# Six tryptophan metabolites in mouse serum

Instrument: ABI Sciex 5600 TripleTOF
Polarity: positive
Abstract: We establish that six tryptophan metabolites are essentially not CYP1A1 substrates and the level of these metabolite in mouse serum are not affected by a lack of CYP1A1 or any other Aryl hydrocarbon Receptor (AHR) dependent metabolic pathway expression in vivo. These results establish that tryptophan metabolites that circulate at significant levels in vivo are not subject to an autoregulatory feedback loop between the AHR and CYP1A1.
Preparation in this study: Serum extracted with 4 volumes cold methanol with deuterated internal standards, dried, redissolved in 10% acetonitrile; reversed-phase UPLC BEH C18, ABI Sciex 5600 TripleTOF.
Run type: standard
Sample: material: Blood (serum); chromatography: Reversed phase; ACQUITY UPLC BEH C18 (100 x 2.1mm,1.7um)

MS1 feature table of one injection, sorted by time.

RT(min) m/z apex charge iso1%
13.82 339.1623 1.5e3 - -
13.82 843.5884 1.5e3 - -
13.82 794.0543 1.4e3 - -
13.86 782.5687 3.7e5 - -
13.86 783.5720 3.4e5 - -
13.86 794.5849 9.3e3 - -
13.86 800.5785 4.8e3 - -
13.86 410.7624 3.4e3 2 68
13.86 774.5610 3.4e3 - -
13.86 816.5680 2.6e3 - -
13.86 780.0684 2.4e3 - -
13.86 789.5484 2.1e3 - -
13.86 420.7519 2.0e3 - -
13.86 851.5892 1.8e3 - -
13.86 844.5254 1.7e3 - -
13.86 812.0399 1.4e3 - -
13.86 875.5748 1.4e3 - -
13.90 369.3518 5.2e4 1 33
13.90 750.5413 4.9e3 - -
13.90 848.5542 3.3e3 - -
13.90 846.5428 2.0e3 1 81
13.90 768.5554 1.7e3 - -
13.90 420.2506 1.6e3 - -
13.94 771.5726 4.0e3 - -
13.94 852.5942 2.7e3 1 33
13.94 777.5731 1.8e3 - -
13.98 862.5121 1.8e3 1 58
14.02 793.5887 4.5e3 - -
14.02 795.5927 3.9e3 - -
14.02 825.5629 1.4e3 - -
14.06 419.7489 2.6e3 - -
14.06 822.5972 2.1e3 - -
14.06 902.5358 2.0e3 1 56
14.06 799.0330 1.5e3 - -
14.06 873.5462 1.4e3 - -
14.10 822.5518 3.6e3 - -
14.10 827.5918 1.7e3 - -
14.10 808.4588 1.5e3 - -
14.10 882.5703 1.4e3 - -
14.14 756.5533 6.9e4 - -
14.14 778.5354 1.0e4 - -
14.14 816.5769 2.8e3 1 67
14.14 751.5451 2.7e3 - -
14.14 476.3126 2.0e3 - -
14.14 807.0648 1.9e3 - -
14.14 411.7650 1.8e3 - -
14.18 365.1356 5.0e3 1 24
14.18 798.5577 2.1e3 - -
14.18 826.5424 1.9e3 - -
14.18 768.4726 1.5e3 - -
14.22 355.2248 1.2e4 - -
14.22 780.0871 2.6e3 - -
14.22 872.5454 2.5e3 - -
14.22 799.5674 2.1e3 - -
14.26 795.6069 3.2e3 - -
14.26 859.6029 2.1e3 - -
14.26 124.9641 1.8e3 - -
14.26 782.0739 1.7e3 - -
14.26 864.5204 1.6e3 - -
14.26 888.5543 1.6e3 1 72
14.30 717.5246 1.8e3 - -
14.30 852.6064 1.5e3 - -
14.30 421.2513 1.4e3 - -
14.34 335.1252 2.7e4 1 18
14.34 313.1433 1.5e4 1 19
14.34 748.5270 6.5e3 1 56
14.34 149.0231 2.9e3 - -
14.34 205.0855 2.8e3 - -
14.34 836.6068 2.3e3 - -
14.38 757.5566 3.5e4 - -
14.38 766.5726 6.4e3 1 48
14.38 779.5390 5.3e3 - -
14.38 313.2353 2.8e3 - -
14.38 876.5939 1.8e3 - -
14.38 820.5298 1.7e3 - -
14.38 609.3907 1.4e3 - -
14.41 399.2511 9.4e4 - -
14.41 421.2324 4.1e4 - -
14.41 477.3111 1.7e3 - -
14.41 878.5381 1.6e3 - -
14.45 752.5523 1.8e3 - -
14.45 904.5507 1.6e3 - -
14.45 963.5669 1.6e3 - -
14.45 803.5878 1.5e3 - -
14.45 402.7730 1.5e3 - -
14.49 804.5511 4.3e4 - -
14.49 788.5475 1.9e3 - -
14.49 754.5720 1.5e3 - -
14.53 794.5836 7.2e3 - -
14.53 841.5758 2.4e3 - -
14.57 704.4510 1.8e3 - -
14.57 875.5847 1.5e3 - -
14.57 962.5597 1.4e3 - -
14.61 469.1852 3.8e3 - -
14.61 664.4177 1.9e3 1 46
14.61 898.5735 1.5e3 - -
14.61 491.1666 1.4e3 - -
14.65 831.5693 8.8e3 - -
14.65 371.1013 2.6e3 1 36
14.65 650.4390 2.3e3 - -
